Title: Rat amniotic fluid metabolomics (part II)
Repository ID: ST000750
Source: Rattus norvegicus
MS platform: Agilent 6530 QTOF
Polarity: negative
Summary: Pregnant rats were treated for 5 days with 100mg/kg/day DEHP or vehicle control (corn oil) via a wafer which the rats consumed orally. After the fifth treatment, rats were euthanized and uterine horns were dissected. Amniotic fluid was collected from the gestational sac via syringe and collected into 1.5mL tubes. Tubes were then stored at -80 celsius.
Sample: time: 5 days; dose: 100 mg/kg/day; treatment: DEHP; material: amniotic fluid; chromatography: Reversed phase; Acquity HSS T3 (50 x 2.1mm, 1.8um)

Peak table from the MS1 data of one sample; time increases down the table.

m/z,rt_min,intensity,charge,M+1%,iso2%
361.986,1.29,1.4e3,-,-,-
367.998,1.29,1.3e3,-,-,-
499.041,1.29,1.2e3,-,-,-
497.058,1.29,1.1e3,1,34,-
133.014,1.29,1.0e3,-,-,-
789.233,1.29,9.7e2,1,45,-
722.095,1.29,9.7e2,1,40,-
648.147,1.29,9.3e2,-,-,-
320.074,1.29,4.7e3,1,18,-
218.041,1.29,4.5e3,-,-,-
405.107,1.29,3.5e3,-,-,-
342.056,1.29,3.1e3,-,-,-
236.968,1.29,2.7e3,-,-,-
580.161,1.29,2.6e3,-,-,-
445.092,1.29,2.3e3,-,-,-
435.065,1.29,1.9e3,-,-,-
644.137,1.29,1.8e3,1,31,42
519.043,1.29,1.8e3,1,28,22
399.093,1.29,1.5e3,-,-,-
638.122,1.29,1.4e3,1,42,50
495.130,1.29,1.4e3,-,-,-
99.008,1.29,1.0e3,-,-,-
258.951,1.29,1.0e3,-,-,-
338.083,1.29,9.6e2,-,-,-
406.104,1.29,9.3e2,-,-,-
276.064,1.30,2.8e3,-,-,-
306.094,1.30,2.6e3,-,-,-
185.008,1.30,2.6e3,-,-,-
379.099,1.30,1.8e3,-,-,-
257.031,1.30,1.6e3,-,-,-
229.036,1.30,1.5e3,-,-,-
321.999,1.30,1.3e3,-,-,-
368.065,1.30,1.1e3,-,-,-
357.974,1.31,3.0e3,-,-,-
244.065,1.31,1.5e3,-,-,-
297.981,1.31,1.4e3,-,-,-
176.974,1.31,1.4e3,-,-,-
281.184,1.32,1.1e3,-,-,-
341.032,1.33,2.5e3,-,-,-
311.045,1.34,1.1e3,-,-,-
205.030,1.34,1.1e3,-,-,-
391.134,1.34,2.9e3,-,-,-
357.056,1.34,1.6e3,-,-,-
401.120,1.34,1.1e3,-,-,-
190.052,1.35,4.5e3,-,-,-
374.155,1.35,3.5e3,-,-,-
208.969,1.35,2.5e3,-,-,-
266.061,1.35,2.4e3,-,-,-
261.029,1.35,1.2e3,-,-,-
347.109,1.36,1.1e3,-,-,-
226.918,1.36,9.2e2,-,-,-
147.027,1.37,2.6e3,-,-,-
320.061,1.37,1.9e3,-,-,-
240.056,1.37,1.7e3,-,-,-
248.974,1.38,1.0e3,-,-,-
229.069,1.39,4.3e3,-,-,-
283.102,1.39,1.7e3,-,-,-
233.000,1.39,1.7e3,-,-,-
144.031,1.39,1.5e3,-,-,-
197.024,1.39,1.2e3,-,-,-
277.023,1.39,9.7e2,-,-,-
257.114,1.39,9.6e2,-,-,-
342.041,1.39,9.5e2,-,-,-
172.034,1.39,9.3e2,-,-,-
216.908,1.40,3.1e3,-,-,-
238.047,1.40,2.7e3,-,-,-
162.997,1.40,2.5e3,-,-,-
317.099,1.40,2.3e3,-,-,-
199.031,1.40,1.9e3,-,-,-
281.103,1.40,1.2e3,-,-,-
238.888,1.40,1.1e3,-,-,-
218.994,1.40,9.5e2,-,-,-
239.018,1.41,1.7e3,-,-,-
228.984,1.41,1.1e3,-,-,-
386.074,1.41,1.0e3,-,-,-
141.012,1.41,9.8e2,-,-,-
156.915,1.42,2.1e3,-,-,-
176.899,1.42,1.2e3,-,-,-
247.040,1.42,1.2e3,-,-,-
303.078,1.43,3.8e3,-,-,-
269.086,1.43,2.2e3,-,-,-
92.928,1.43,1.2e3,-,-,-
264.047,1.44,2.8e3,-,-,-
304.089,1.44,2.2e3,-,-,-
319.029,1.44,1.1e3,-,-,-
154.918,1.44,4.7e3,-,-,-
201.058,1.44,2.3e3,-,-,-
130.957,1.44,1.4e3,-,-,-
209.062,1.44,1.3e3,-,-,-
290.081,1.44,1.2e3,-,-,-
390.188,1.44,1.1e3,-,-,-
162.838,1.45,4.7e3,-,-,-
145.058,1.45,3.6e3,-,-,-
129.021,1.45,2.6e3,-,-,-
257.081,1.45,2.4e3,-,-,-
194.927,1.45,1.8e3,-,-,-
293.054,1.45,1.5e3,-,-,-
267.986,1.45,1.4e3,-,-,-
270.076,1.45,1.2e3,-,-,-
202.070,1.45,9.7e2,-,-,-
351.148,1.46,4.5e3,-,-,-
257.957,1.46,4.3e3,-,-,-
173.011,1.46,2.5e3,-,-,-
403.105,1.46,2.2e3,-,-,-
352.075,1.46,2.1e3,-,-,-
256.958,1.46,1.2e3,-,-,-
202.073,1.46,1.1e3,-,-,-
412.061,1.46,9.3e2,-,-,-
445.188,1.47,4.8e3,-,-,-
402.111,1.47,2.6e3,-,-,-
353.076,1.47,2.2e3,-,-,-
383.111,1.47,1.7e3,1,31,-
164.836,1.47,1.6e3,-,-,-
404.112,1.47,1.6e3,-,-,-
328.033,1.47,1.5e3,-,-,-
176.091,1.47,1.4e3,-,-,-
254.953,1.47,1.4e3,-,-,-
220.992,1.47,1.2e3,-,-,-
166.061,1.47,1.2e3,-,-,-
143.035,1.47,1.1e3,-,-,-
350.070,1.48,3.2e3,-,-,-
377.151,1.48,3.0e3,-,-,-
436.240,1.48,2.4e3,1,31,-
338.181,1.48,2.3e3,1,23,-
360.101,1.48,2.1e3,-,-,-
242.101,1.48,1.9e3,-,-,-
452.210,1.48,1.3e3,-,-,-
261.180,1.48,1.2e3,-,-,-
406.104,1.48,1.2e3,-,-,-
341.120,1.48,1.2e3,-,-,-
258.082,1.48,1.2e3,-,-,-
306.084,1.48,1.1e3,-,-,-
317.019,1.48,1.1e3,-,-,-
489.196,1.48,1.1e3,-,-,-
292.927,1.48,1.0e3,-,-,-
335.105,1.48,9.8e2,-,-,-
333.986,1.48,9.6e2,-,-,-
88.040,1.49,1.8e3,-,-,-
312.008,1.49,1.7e3,-,-,-
284.168,1.49,1.5e3,-,-,-
73.030,1.49,1.3e3,-,-,-
118.051,1.49,1.1e3,-,-,-
319.024,1.49,1.1e3,-,-,-
352.150,1.49,1.0e3,-,-,-
190.043,1.49,2.9e3,-,-,-
390.190,1.49,1.1e3,-,-,-
362.105,1.49,1.0e3,-,-,-
386.072,1.49,9.9e2,-,-,-
308.082,1.49,9.2e2,-,-,-
225.061,1.50,4.2e3,-,-,-
162.045,1.50,9.8e2,-,-,-
324.020,1.50,9.1e2,-,-,-
149.043,1.51,3.2e3,-,-,-
304.092,1.51,2.4e3,-,-,-
303.051,1.51,2.1e3,-,-,-
174.077,1.51,1.8e3,-,-,-
334.050,1.51,1.5e3,-,-,-
317.024,1.51,1.0e3,-,-,-
163.056,1.51,9.3e2,-,-,-
292.070,1.52,1.2e3,-,-,-
487.190,1.52,1.1e3,-,-,-
403.169,1.52,1.1e3,-,-,-
346.136,1.52,1.1e3,-,-,-
190.046,1.53,2.8e3,-,-,-
318.018,1.53,1.9e3,-,-,-
276.017,1.53,1.6e3,-,-,-
375.168,1.53,1.2e3,-,-,-
290.078,1.53,1.1e3,-,-,-
252.019,1.53,1.0e3,-,-,-
265.989,1.54,3.9e3,-,-,-
145.055,1.54,2.4e3,-,-,-
242.097,1.54,2.0e3,-,-,-
132.092,1.54,1.6e3,-,-,-
205.084,1.54,1.5e3,-,-,-
430.223,1.54,1.4e3,-,-,-
333.051,1.54,1.2e3,-,-,-
222.044,1.54,1.1e3,-,-,-
189.049,1.54,1.0e3,-,-,-
305.049,1.54,9.5e2,-,-,-
227.068,1.55,4.7e3,-,-,-
361.106,1.55,4.4e3,-,-,-
205.035,1.55,3.1e3,-,-,-
549.334,1.55,2.5e3,-,-,-
413.120,1.55,2.2e3,-,-,-
446.192,1.55,2.2e3,-,-,-
492.196,1.55,2.1e3,-,-,-
216.038,1.55,1.8e3,-,-,-
498.210,1.55,1.3e3,-,-,-
240.061,1.56,2.8e3,-,-,-
165.038,1.56,1.9e3,-,-,-
159.030,1.56,1.6e3,-,-,-
574.288,1.56,1.5e3,-,-,-
306.081,1.56,9.9e2,-,-,-
324.102,1.57,1.8e3,-,-,-
247.040,1.57,1.5e3,-,-,-
207.051,1.57,1.4e3,-,-,-
359.158,1.57,1.2e3,-,-,-
59.015,1.57,1.0e3,-,-,-
313.098,1.58,3.3e3,-,-,-
214.073,1.58,1.5e3,-,-,-
229.069,1.59,3.3e3,-,-,-
318.086,1.59,2.4e3,-,-,-
162.999,1.59,1.9e3,-,-,-
418.139,1.59,1.6e3,-,-,-
329.091,1.59,1.4e3,-,-,-
209.065,1.59,1.0e3,-,-,-
239.017,1.59,1.4e3,-,-,-
199.029,1.59,1.0e3,-,-,-
180.059,1.60,1.2e3,-,-,-
331.116,1.61,2.3e3,-,-,-
232.998,1.61,1.8e3,-,-,-
166.930,1.63,9.7e2,-,-,-
317.098,1.64,3.2e3,-,-,-
128.053,1.64,2.5e3,-,-,-
201.039,1.64,1.2e3,-,-,-
248.969,1.65,1.2e3,-,-,-
142.051,1.66,2.0e3,-,-,-
232.924,1.66,1.0e3,-,-,-
187.023,1.66,9.4e2,-,-,-
197.046,1.67,2.8e3,-,-,-
203.055,1.67,1.8e3,-,-,-
207.836,1.68,1.0e3,-,-,-
205.839,1.68,9.6e2,-,-,-
957.969,1.69,1.3e3,-,-,-
178.976,1.69,9.6e2,-,-,-
208.972,1.71,2.6e3,-,-,-
248.964,1.71,1.5e3,-,-,-
186.929,1.72,2.3e3,-,-,-
154.915,1.74,1.2e3,-,-,-
329.094,1.74,1.1e3,-,-,-
304.063,1.74,4.3e3,-,-,-
283.102,1.74,1.8e3,-,-,-
162.999,1.74,9.5e2,-,-,-
370.137,1.75,4.8e3,1,20,-
312.095,1.75,2.8e3,-,-,-
229.070,1.75,1.6e3,-,-,-
87.009,1.75,1.5e3,-,-,-
356.121,1.76,3.0e3,1,24,-
219.078,1.76,2.1e3,-,-,-
412.147,1.76,1.8e3,1,31,-
162.995,1.76,1.3e3,-,-,-
305.061,1.76,1.1e3,-,-,-
239.017,1.76,9.1e2,-,-,-
303.062,1.77,2.6e3,-,-,-
213.038,1.78,1.3e3,-,-,-
427.140,1.78,1.2e3,-,-,-
127.040,1.78,9.9e2,-,-,-
218.989,1.79,1.2e3,-,-,-
203.009,1.79,1.2e3,-,-,-
144.066,1.81,3.3e3,-,-,-
248.963,1.81,1.3e3,-,-,-
340.105,1.81,1.2e3,-,-,-
335.063,1.82,9.7e2,-,-,-
279.991,1.83,3.1e3,-,-,-
162.041,1.83,1.6e3,-,-,-
296.019,1.83,1.4e3,-,-,-
287.914,1.83,1.1e3,-,-,-
218.003,1.84,3.3e3,-,-,-
285.916,1.84,1.5e3,-,-,-
272.057,1.84,1.3e3,-,-,-
285.985,1.84,1.1e3,-,-,-
343.077,1.84,9.1e2,-,-,-
196.019,1.84,1.4e3,-,-,-
219.999,1.84,1.3e3,-,-,-
347.974,1.84,1.1e3,-,-,-
290.002,1.85,1.5e3,-,-,-
292.140,1.87,9.4e2,-,-,-
205.035,1.87,9.4e2,-,-,-
226.918,1.88,2.0e3,-,-,-
146.939,1.88,9.1e2,-,-,-
269.087,1.89,1.6e3,-,-,-
218.982,1.89,1.5e3,-,-,-
180.910,1.91,9.2e2,-,-,-
248.899,1.92,1.2e3,-,-,-
255.822,1.92,9.4e2,-,-,-
216.085,1.93,1.1e3,-,-,-
373.099,1.94,1.3e3,-,-,-
232.923,1.94,1.3e3,-,-,-
248.961,1.95,1.8e3,-,-,-
304.914,1.95,1.1e3,-,-,-
209.066,1.95,1.0e3,-,-,-
102.957,1.96,2.0e3,-,-,-
310.934,1.96,1.1e3,-,-,-
208.968,1.97,1.7e3,-,-,-
148.979,1.98,1.3e3,-,-,-
210.076,1.98,1.1e3,-,-,-
140.986,1.99,2.4e3,-,-,-
299.069,1.99,1.1e3,-,-,-
248.965,2.01,1.5e3,-,-,-
277.086,2.02,4.1e3,-,-,-
136.863,2.04,9.3e2,-,-,-
199.024,2.04,1.6e3,-,-,-
218.981,2.04,1.4e3,-,-,-
209.066,2.04,9.3e2,-,-,-
197.022,2.06,1.7e3,-,-,-
203.008,2.06,1.4e3,-,-,-
127.040,2.06,1.0e3,-,-,-
213.039,2.07,1.4e3,-,-,-
325.110,2.07,9.2e2,-,-,-
331.064,2.08,2.0e3,-,-,-
87.009,2.08,1.6e3,-,-,-
257.070,2.08,1.4e3,-,-,-
201.037,2.08,1.2e3,-,-,-
177.022,2.09,2.5e3,-,-,-
207.930,2.09,9.8e2,-,-,-
305.056,2.11,1.4e3,-,-,-
163.050,2.11,9.2e2,-,-,-
234.986,2.12,2.0e3,-,-,-
244.998,2.13,2.3e3,-,-,-
147.065,2.13,1.7e3,-,-,-
267.096,2.14,1.7e3,-,-,-
248.963,2.14,2.0e3,-,-,-
204.087,2.14,1.3e3,-,-,-
227.053,2.15,3.1e3,-,-,-
133.049,2.15,1.3e3,-,-,-
347.108,2.15,1.0e3,-,-,-
230.956,2.15,1.0e3,-,-,-
343.068,2.15,1.0e3,-,-,-
275.065,2.16,4.6e3,-,-,-
265.035,2.16,1.4e3,-,-,-
345.106,2.16,1.2e3,-,-,-
71.051,2.16,1.1e3,-,-,-
327.021,2.16,1.0e3,-,-,-
190.051,2.17,4.1e3,-,-,-
253.069,2.17,3.4e3,-,-,-
303.080,2.17,1.1e3,-,-,-
337.051,2.17,1.1e3,-,-,-
374.124,2.17,9.1e2,-,-,-
293.055,2.18,3.8e3,1,15,37
373.125,2.18,2.9e3,1,19,-
216.086,2.18,1.5e3,-,-,-
312.986,2.18,1.0e3,-,-,-
257.074,2.19,1.1e3,-,-,-
172.998,2.20,4.5e3,-,-,-
337.068,2.21,1.6e3,-,-,-
207.929,2.22,9.3e2,-,-,-
251.014,2.23,1.6e3,-,-,-
243.135,2.24,1.3e3,-,-,-
401.113,2.25,1.4e3,-,-,-
433.123,2.26,1.3e3,-,-,-
180.972,2.27,2.1e3,-,-,-
178.977,2.31,1.3e3,-,-,-
312.982,2.31,9.2e2,-,-,-
310.933,2.32,1.1e3,-,-,-
190.928,2.33,1.3e3,-,-,-
242.943,2.34,3.2e3,-,-,-
248.900,2.34,9.8e2,-,-,-
277.084,2.35,4.6e3,1,17,-
232.918,2.35,1.5e3,-,-,-
299.070,2.35,1.1e3,-,-,-
146.997,2.35,2.4e3,-,-,-
207.932,2.36,9.4e2,-,-,-
185.043,2.37,9.6e2,-,-,-
275.055,2.40,4.3e3,-,-,-
289.944,2.40,2.9e3,-,-,-
239.078,2.40,2.0e3,-,-,-
404.156,2.41,2.6e3,1,25,-
276.083,2.41,2.2e3,-,-,-
291.942,2.41,1.7e3,-,-,-
590.141,2.41,1.5e3,-,-,-
301.050,2.41,1.1e3,-,-,-
87.046,2.42,2.8e3,-,-,-
207.050,2.42,1.1e3,-,-,-
99.009,2.43,2.2e3,-,-,-
261.061,2.43,2.1e3,-,-,-
299.972,2.43,1.4e3,-,-,-
243.134,2.43,1.3e3,-,-,-
144.066,2.43,1.2e3,-,-,-
218.098,2.43,1.1e3,-,-,-
148.046,2.43,1.0e3,-,-,-
658.123,2.43,9.3e2,-,-,-
135.030,2.44,2.5e3,-,-,-
403.074,2.44,2.4e3,-,-,-
589.152,2.44,2.1e3,-,-,-
409.091,2.44,2.1e3,-,-,-
352.000,2.44,1.8e3,-,-,-
428.068,2.44,1.6e3,-,-,-
292.011,2.44,1.1e3,-,-,-
482.093,2.44,1.0e3,-,-,-
418.039,2.45,2.8e3,-,-,-
422.155,2.45,2.0e3,1,22,-
351.006,2.45,1.8e3,-,-,-
601.167,2.45,1.6e3,-,-,-
446.142,2.45,1.4e3,-,-,-
186.041,2.45,1.1e3,-,-,-
310.109,2.45,1.0e3,-,-,-
586.120,2.45,1.0e3,-,-,-
290.015,2.45,2.7e3,-,-,-
420.045,2.45,2.2e3,-,-,-
330.153,2.45,2.0e3,-,-,-
472.074,2.45,1.7e3,-,-,-
293.054,2.45,1.7e3,-,-,-
549.147,2.45,1.6e3,1,44,-
345.992,2.45,1.3e3,-,-,-
720.241,2.45,1.0e3,-,-,-
591.152,2.45,9.3e2,-,-,-
200.048,2.46,4.3e3,-,-,-
191.014,2.46,3.8e3,-,-,-
262.058,2.46,1.4e3,-,-,-
616.139,2.46,9.9e2,-,-,-
